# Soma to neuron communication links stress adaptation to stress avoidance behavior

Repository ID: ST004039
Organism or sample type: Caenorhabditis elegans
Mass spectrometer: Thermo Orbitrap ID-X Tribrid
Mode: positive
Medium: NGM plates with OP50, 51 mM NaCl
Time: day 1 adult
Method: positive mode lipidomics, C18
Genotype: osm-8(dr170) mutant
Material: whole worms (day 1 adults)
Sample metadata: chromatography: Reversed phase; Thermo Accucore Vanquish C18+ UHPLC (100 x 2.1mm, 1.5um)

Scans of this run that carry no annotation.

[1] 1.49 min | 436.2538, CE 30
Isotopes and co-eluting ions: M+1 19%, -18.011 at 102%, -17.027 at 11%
peak_mz  Height
390.192  100.0
113.060  82.4
313.326  62.3
99.044  60.7
328.028  58.4
108.967  58.0
91.044  55.5
88.112  50.5
83.030  50.4

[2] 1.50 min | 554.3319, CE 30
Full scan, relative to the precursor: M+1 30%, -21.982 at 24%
peak_mz  Height
88.112  100.0
190.642  7.5
138.305  7.0
71.828  6.9
139.717  6.8
75.566  6.7
177.315  6.6
514.466  6.4
101.153  6.4

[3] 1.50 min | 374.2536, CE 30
peak_mz  Height
88.112  100.0
374.248  98.0
74.097  92.2
169.086  67.8
101.060  59.3
292.045  57.2
111.080  53.2

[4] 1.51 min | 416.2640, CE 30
peak_mz  Height
119.085  100.0
120.089  53.5
88.112  3.7

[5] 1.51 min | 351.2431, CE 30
peak_mz  Height
193.140  100.0
102.091  90.9
123.080  82.9
123.116  69.9
125.096  56.8
202.108  52.4
308.881  48.1

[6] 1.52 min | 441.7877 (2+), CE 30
peak_mz  Height
102.091  100.0
441.788  85.4
216.123  67.0
334.727  56.7
123.117  41.6
699.407  31.2
585.374  29.2
202.108  21.6
335.229  20.4
485.285  19.6
284.185  17.2
234.177  17.0
700.410  9.3
586.378  8.8

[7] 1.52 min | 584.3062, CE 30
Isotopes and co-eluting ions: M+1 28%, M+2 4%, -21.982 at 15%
peak_mz  Height
133.086  100.0
121.101  74.0
126.118  71.3
321.390  69.4

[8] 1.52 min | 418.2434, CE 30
peak_mz  Height
88.112  100.0
123.080  89.4
97.065  58.0
120.089  53.5
99.044  52.3
197.927  45.5

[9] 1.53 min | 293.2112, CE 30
peak_mz  Height
165.127  100.0
293.213  82.8
265.706  63.4

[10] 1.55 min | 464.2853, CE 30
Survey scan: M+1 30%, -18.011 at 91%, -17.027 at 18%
peak_mz  Height
146.117  100.0
88.112  80.5
129.549  54.0
55.217  53.1
145.608  48.4
73.363  46.1
110.088  43.4

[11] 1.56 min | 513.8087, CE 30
peak_mz  Height
88.112  100.0
216.123  83.7
123.116  79.7
306.200  54.7
334.727  49.3
513.804  41.8
184.133  40.3
356.703  38.9
58.991  35.6
423.348  33.0
159.065  32.6

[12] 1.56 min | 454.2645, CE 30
peak_mz  Height
184.073  100.0
88.112  71.2
114.922  62.9
100.954  52.6

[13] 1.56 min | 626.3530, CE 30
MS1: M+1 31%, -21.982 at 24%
peak_mz  Height
88.112  100.0
184.073  54.5
261.789  24.3
284.193  23.2
452.916  21.9
442.735  20.3

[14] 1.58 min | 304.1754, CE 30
peak_mz  Height
60.081  100.0
127.075  84.2
91.977  74.8

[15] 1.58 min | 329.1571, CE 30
peak_mz  Height
209.097  100.0
255.121  36.8
81.013  36.1
113.059  32.7
317.767  30.5
97.101  29.6

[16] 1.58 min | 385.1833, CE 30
peak_mz  Height
123.042  100.0
102.091  93.6
88.112  72.5
102.127  68.1
72.091  63.2
56.053  62.5
215.803  59.1
272.306  58.6
85.944  58.5

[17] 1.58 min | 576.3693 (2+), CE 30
peak_mz  Height
576.369  100.0
476.318  46.1
202.108  44.4
375.767  28.8
123.117  27.9
284.188  21.2
868.542  17.1
968.561  17.0
969.573  16.2
567.368  15.1
288.586  13.2
367.164  12.4
285.184  12.3
358.255  12.1

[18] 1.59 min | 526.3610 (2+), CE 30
peak_mz  Height
526.361  100.0
868.553  33.3
375.767  31.2
334.729  17.2
184.169  16.8
476.315  15.5
123.116  14.1
869.545  11.8
585.371  11.5
485.284  10.4
376.268  9.5
202.107  8.9
476.821  7.3
284.185  6.4

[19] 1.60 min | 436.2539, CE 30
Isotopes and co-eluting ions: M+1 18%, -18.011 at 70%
peak_mz  Height
119.086  100.0
99.044  74.8
97.065  66.5
120.088  44.6
84.967  40.7
219.811  40.7

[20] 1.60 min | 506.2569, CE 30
peak_mz  Height
119.085  100.0
88.112  25.8
99.044  14.1
71.234  12.1
187.633  12.0

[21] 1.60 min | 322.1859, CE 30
peak_mz  Height
57.034  100.0
200.669  89.5
105.962  88.8
71.851  82.6
96.776  76.8

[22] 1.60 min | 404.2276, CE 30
peak_mz  Height
88.112  100.0
348.981  45.0
123.081  42.5
273.942  41.1
110.898  40.7
101.060  40.1
57.033  39.9
181.142  39.9
302.722  38.7
122.921  38.0
96.090  37.9
81.963  37.8
300.984  37.5
361.670  36.9

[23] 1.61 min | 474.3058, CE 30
peak_mz  Height
59.060  100.0
88.112  66.8
119.086  57.4
115.076  56.9
123.081  36.8
189.925  35.5
331.129  34.2
403.456  33.2

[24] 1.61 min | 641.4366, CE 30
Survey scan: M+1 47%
peak_mz  Height
641.437  100.0
184.073  76.6
258.169  68.8
184.169  53.4
340.248  29.4
185.077  14.2
486.087  12.6
394.341  12.5

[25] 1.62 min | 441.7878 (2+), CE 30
peak_mz  Height
441.788  100.0
216.123  70.1
334.727  52.7
123.117  37.6
102.091  34.1
585.376  30.0
119.085  26.4
391.743  23.0
335.230  21.7
284.184  20.7
485.285  19.5
291.193  18.3
202.108  14.2
284.684  13.5

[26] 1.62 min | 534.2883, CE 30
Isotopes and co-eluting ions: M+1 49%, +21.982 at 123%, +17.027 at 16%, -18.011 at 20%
peak_mz  Height
119.085  100.0
123.080  14.4
97.065  12.1
88.112  9.5

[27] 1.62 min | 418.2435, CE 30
peak_mz  Height
88.112  100.0
99.044  82.3
102.128  66.3
97.064  62.7
74.097  58.0
139.958  50.1
56.992  49.3
93.877  49.2

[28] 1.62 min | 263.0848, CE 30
peak_mz  Height
263.085  100.0
178.056  49.6
222.047  40.2
104.992  27.5
117.029  10.5
68.011  9.6
99.045  9.4

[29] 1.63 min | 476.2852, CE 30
peak_mz  Height
88.112  100.0
115.075  98.1
59.060  88.8
474.027  81.4
440.499  77.7
51.903  77.4
113.059  76.7

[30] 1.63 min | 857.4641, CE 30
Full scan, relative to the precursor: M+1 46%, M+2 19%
peak_mz  Height
216.123  100.0
184.074  35.7
857.463  33.0
643.339  21.8
123.117  21.4
360.165  19.4
298.202  15.6
159.066  11.9
392.909  10.4
142.146  8.7
147.144  8.2

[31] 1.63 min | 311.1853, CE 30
peak_mz  Height
109.101  100.0
293.208  72.0
114.892  65.7
127.111  63.0
123.080  61.5
311.188  56.4
111.116  56.2
123.117  54.8
137.133  53.6
111.081  53.3

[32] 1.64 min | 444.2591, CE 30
peak_mz  Height
88.112  100.0
119.085  66.0
227.121  60.5
376.035  59.9
310.873  56.4
350.902  49.8
63.031  41.4

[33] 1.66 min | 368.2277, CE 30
peak_mz  Height
109.102  100.0
88.336  77.1
292.942  75.8
51.594  71.9
57.662  70.2
102.501  63.5
92.655  60.4

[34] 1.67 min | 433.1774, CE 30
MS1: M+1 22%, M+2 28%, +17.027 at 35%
peak_mz  Height
119.085  100.0
120.088  3.6
59.060  3.5
88.112  3.1

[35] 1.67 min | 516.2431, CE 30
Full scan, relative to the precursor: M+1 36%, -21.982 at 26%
peak_mz  Height
516.243  100.0
102.127  6.8
88.112  5.6
387.177  3.8
207.997  3.7
59.060  3.7
339.141  3.3
413.024  3.1
131.166  3.0

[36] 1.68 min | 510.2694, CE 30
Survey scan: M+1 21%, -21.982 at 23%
peak_mz  Height
88.112  100.0
60.589  61.8
102.552  61.7
284.101  60.5
76.350  56.5

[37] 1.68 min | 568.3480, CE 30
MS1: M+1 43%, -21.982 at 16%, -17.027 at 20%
peak_mz  Height
102.127  100.0
216.112  7.2
413.312  6.6
66.041  5.9
236.910  5.5
250.836  5.4
382.924  5.3

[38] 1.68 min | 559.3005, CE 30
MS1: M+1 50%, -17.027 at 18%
peak_mz  Height
128.070  100.0
183.064  6.8
218.953  6.6
203.773  5.2

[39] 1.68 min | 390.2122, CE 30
peak_mz  Height
88.112  100.0
184.170  88.7
169.087  76.8
149.023  71.9
111.117  61.4
53.075  55.9
132.852  53.1
99.044  51.9
111.080  49.8
105.009  43.8

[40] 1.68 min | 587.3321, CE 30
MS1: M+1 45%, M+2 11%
peak_mz  Height
128.070  100.0
98.206  3.3

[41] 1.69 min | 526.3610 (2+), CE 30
peak_mz  Height
526.361  100.0
375.767  36.0
476.316  29.9
184.169  17.6
334.726  15.9
376.269  14.8
476.817  14.4
585.373  8.5
868.555  8.0
123.117  7.6
325.722  7.4
426.274  6.4
202.107  6.3
869.555  6.0

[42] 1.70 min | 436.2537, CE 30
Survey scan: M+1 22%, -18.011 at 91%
peak_mz  Height
119.086  100.0
120.089  64.5
99.044  49.9
101.059  35.5
92.871  34.6
91.054  32.7
93.941  31.3

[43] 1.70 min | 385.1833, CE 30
peak_mz  Height
85.028  100.0
88.112  62.2
304.692  46.5
102.128  44.4
123.042  42.0
109.064  40.7
87.105  39.5
59.060  38.7
55.026  38.4
85.873  33.7
92.129  33.3

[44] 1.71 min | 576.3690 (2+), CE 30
peak_mz  Height
576.370  100.0
202.108  44.5
123.116  21.6
281.703  21.4
803.009  21.3
476.318  19.5
146.341  19.2
157.087  19.0
318.771  18.3

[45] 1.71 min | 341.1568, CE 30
peak_mz  Height
209.080  100.0
123.116  93.8
341.156  84.7
95.086  79.0
123.080  64.7
53.899  59.5
91.109  52.1

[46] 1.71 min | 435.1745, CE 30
peak_mz  Height
119.085  100.0
252.767  5.8
69.751  5.6
65.820  5.3
391.893  4.7

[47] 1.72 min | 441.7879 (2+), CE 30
peak_mz  Height
441.788  100.0
334.727  78.5
216.123  65.0
284.683  47.6
123.117  38.4
335.229  31.1
391.744  28.8
585.375  28.5
119.085  23.7
202.107  17.2
285.184  16.4
184.170  14.6
485.286  14.4
234.177  14.4

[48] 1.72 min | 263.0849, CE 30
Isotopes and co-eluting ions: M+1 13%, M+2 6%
peak_mz  Height
263.085  100.0
178.056  49.6
222.046  30.7
104.992  19.6
219.096  9.5
145.078  7.4
164.833  4.7

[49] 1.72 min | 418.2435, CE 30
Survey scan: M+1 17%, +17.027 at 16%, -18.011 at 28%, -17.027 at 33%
peak_mz  Height
88.112  100.0
97.065  83.0
123.080  76.2
286.857  71.5

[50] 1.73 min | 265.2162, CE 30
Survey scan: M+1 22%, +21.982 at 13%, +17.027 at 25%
peak_mz  Height
165.127  100.0
265.218  97.9
151.112  71.0
109.065  47.0
127.050  37.4
84.119  30.8

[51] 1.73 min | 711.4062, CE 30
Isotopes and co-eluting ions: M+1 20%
peak_mz  Height
711.405  100.0
184.073  68.9
629.332  62.0
346.150  49.5
202.108  21.1
123.117  17.0
347.740  11.3

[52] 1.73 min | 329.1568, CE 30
peak_mz  Height
329.157  100.0
160.835  54.1
70.004  52.2
248.903  49.3
183.063  47.6
248.865  43.4

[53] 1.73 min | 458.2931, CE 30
peak_mz  Height
88.112  100.0
458.287  92.4
216.123  88.2
119.085  83.8
74.097  46.9

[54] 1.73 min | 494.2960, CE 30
peak_mz  Height
88.112  100.0
97.064  95.3
298.203  90.7
72.099  86.5

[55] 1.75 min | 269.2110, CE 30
peak_mz  Height
109.101  100.0
123.081  69.1
251.201  64.3
269.213  58.2
69.070  55.8
165.091  51.0
121.100  50.7
134.943  44.2

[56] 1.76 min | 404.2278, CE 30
peak_mz  Height
88.112  100.0
115.076  52.6
123.081  47.3
97.065  42.4
164.083  39.1
396.222  36.2
111.080  35.6

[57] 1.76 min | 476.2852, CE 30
peak_mz  Height
119.085  100.0
59.061  58.0
88.112  51.0
261.247  48.9
220.231  45.2

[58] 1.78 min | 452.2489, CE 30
peak_mz  Height
119.086  100.0
89.060  23.0
97.065  13.1
133.086  12.4

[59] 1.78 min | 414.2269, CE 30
peak_mz  Height
119.085  100.0
88.112  11.8
150.575  6.0
170.746  5.9
62.632  5.7
64.491  5.5
111.909  5.4
77.775  5.2

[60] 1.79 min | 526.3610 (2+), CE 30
peak_mz  Height
526.361  100.0
375.766  31.1
476.317  27.6
476.819  17.8
376.268  17.7
334.728  17.2
184.169  15.0
585.374  9.9
123.116  9.5
456.301  9.2
325.723  8.6
335.228  7.5
868.555  7.5
284.683  5.8

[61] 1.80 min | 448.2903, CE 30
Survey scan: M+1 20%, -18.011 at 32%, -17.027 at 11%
peak_mz  Height
88.112  100.0
366.470  20.9
182.253  19.1
100.514  18.3
58.341  17.9
94.800  17.5

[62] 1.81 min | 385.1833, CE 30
peak_mz  Height
97.065  100.0
88.112  84.5
85.028  77.8
123.081  75.4
109.102  67.5
149.133  54.4
361.432  50.5

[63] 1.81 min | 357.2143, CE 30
peak_mz  Height
216.123  100.0
250.155  89.6
123.117  71.9
88.113  37.4
202.108  33.7
215.145  29.1
157.019  26.8
89.071  25.8

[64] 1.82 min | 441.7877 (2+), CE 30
peak_mz  Height
441.788  100.0
334.728  90.6
216.123  63.8
284.683  42.7
123.117  37.8
585.374  31.5
335.229  27.7
391.744  26.8
285.184  18.4
234.177  17.4
202.107  16.8
184.133  16.3
392.244  14.2
184.168  12.0

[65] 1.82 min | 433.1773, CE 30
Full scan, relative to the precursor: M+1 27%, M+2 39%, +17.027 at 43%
peak_mz  Height
119.085  100.0

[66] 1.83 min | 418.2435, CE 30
peak_mz  Height
88.112  100.0
123.081  85.3
413.452  69.6
97.065  68.4
171.047  65.6
299.241  64.3
67.082  59.1

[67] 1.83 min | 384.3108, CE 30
peak_mz  Height
88.112  100.0
114.984  65.9
288.615  56.7
197.580  53.0
55.358  51.8
83.728  46.3

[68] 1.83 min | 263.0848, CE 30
peak_mz  Height
104.992  100.0
132.139  59.1
202.985  29.0
115.925  28.4

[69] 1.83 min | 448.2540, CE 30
peak_mz  Height
88.112  100.0
97.064  37.3
123.080  30.1
60.433  27.3
63.104  25.9

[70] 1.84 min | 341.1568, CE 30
peak_mz  Height
127.111  100.0
341.154  89.5
109.101  83.9
123.081  61.7
209.078  60.9
71.050  58.1
97.065  52.6
260.755  48.2

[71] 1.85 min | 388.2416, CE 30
peak_mz  Height
88.112  100.0
184.171  54.0
99.044  28.5
196.895  25.7

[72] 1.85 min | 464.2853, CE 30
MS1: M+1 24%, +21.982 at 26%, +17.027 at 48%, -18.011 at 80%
peak_mz  Height
99.044  100.0
175.897  93.4
231.028  89.8
94.031  85.4
432.401  83.3
358.143  78.4

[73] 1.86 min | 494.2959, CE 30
peak_mz  Height
99.045  100.0
173.078  89.5
86.930  88.4
59.061  86.4
115.075  85.5
113.059  78.1
95.049  76.1

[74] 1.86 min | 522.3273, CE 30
peak_mz  Height
120.966  100.0
164.008  83.5
479.215  80.1
88.112  70.2
97.065  68.8
381.242  46.7

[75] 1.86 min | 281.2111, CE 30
peak_mz  Height
104.992  100.0
151.029  97.7
150.027  75.8
149.024  55.2
109.101  22.3
86.927  21.4
214.101  18.1

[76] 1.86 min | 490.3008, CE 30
peak_mz  Height
88.112  100.0
97.065  57.8
59.060  44.6
182.087  37.4
55.013  31.6

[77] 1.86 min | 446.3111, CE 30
peak_mz  Height
88.112  100.0
59.060  49.4
123.081  47.6
251.150  38.7
102.127  31.6
213.264  30.2

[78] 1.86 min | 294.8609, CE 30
peak_mz  Height
109.101  100.0
123.079  93.3
277.214  83.7
62.060  79.2
135.116  65.1
121.101  56.0
95.085  52.6
137.934  45.8

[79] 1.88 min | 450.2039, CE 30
peak_mz  Height
119.085  100.0
88.112  87.3
115.075  32.9
97.065  30.7

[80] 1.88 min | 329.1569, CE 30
peak_mz  Height
329.159  100.0
137.057  83.3
305.846  72.7
157.122  67.9
261.291  66.1
240.809  65.8
88.077  64.1

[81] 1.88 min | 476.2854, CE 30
peak_mz  Height
335.257  100.0
97.065  13.1
333.277  12.3
59.060  11.6

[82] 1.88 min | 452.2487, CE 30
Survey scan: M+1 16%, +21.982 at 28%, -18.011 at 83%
peak_mz  Height
133.085  100.0
88.112  78.8
152.136  67.3
61.061  63.2
235.802  58.1

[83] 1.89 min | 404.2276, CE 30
peak_mz  Height
88.112  100.0
97.064  52.1
113.059  52.1
99.044  41.9
225.751  33.9

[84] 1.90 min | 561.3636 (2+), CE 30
peak_mz  Height
561.364  100.0
312.714  62.8
216.123  42.0
202.107  33.8
123.117  33.8
298.201  31.7
824.528  25.4
341.243  21.9
495.342  19.7
140.143  19.3
454.307  19.1
313.214  16.6
541.349  15.3
284.187  14.2

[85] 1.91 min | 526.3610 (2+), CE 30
peak_mz  Height
526.361  100.0
375.767  32.5
133.086  24.0
476.317  20.8
334.730  19.8
376.267  12.5
585.382  11.2
868.534  10.9
197.528  9.7
335.230  9.7
202.108  9.7
205.008  9.6
524.400  8.6
343.296  8.2

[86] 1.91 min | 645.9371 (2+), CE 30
peak_mz  Height
645.938  100.0
476.319  20.6
202.108  18.4
495.343  18.4
184.073  16.8
341.244  16.0
868.554  14.7
375.767  14.7
140.143  13.6
184.171  13.4
334.730  12.9
595.893  10.6
476.820  7.2
285.184  7.1

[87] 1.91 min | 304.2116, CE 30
peak_mz  Height
99.044  100.0
211.091  95.4
224.324  90.5
282.371  89.1
130.927  87.7
128.222  83.3
101.360  83.2
83.739  82.7
189.721  78.5

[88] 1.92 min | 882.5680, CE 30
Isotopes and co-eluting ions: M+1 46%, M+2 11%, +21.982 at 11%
peak_mz  Height
184.073  100.0
882.568  54.9
184.170  20.6
216.124  18.0
298.202  15.4
467.347  11.1
166.160  10.3
499.298  7.8
285.178  7.2
123.116  6.9
422.418  6.5
182.153  6.4
782.481  6.2

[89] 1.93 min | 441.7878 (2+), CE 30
peak_mz  Height
441.791  100.0
334.728  63.3
119.086  51.2
123.080  38.4
189.590  37.2
456.817  34.6

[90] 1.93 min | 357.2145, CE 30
peak_mz  Height
216.123  100.0
123.116  52.5
250.154  42.2
159.066  31.3
202.107  25.8
143.094  18.2
357.212  13.7
81.025  8.3

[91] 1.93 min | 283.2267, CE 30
peak_mz  Height
104.992  100.0
153.128  81.3
95.086  73.9
177.805  68.4
283.224  66.3
137.133  57.0
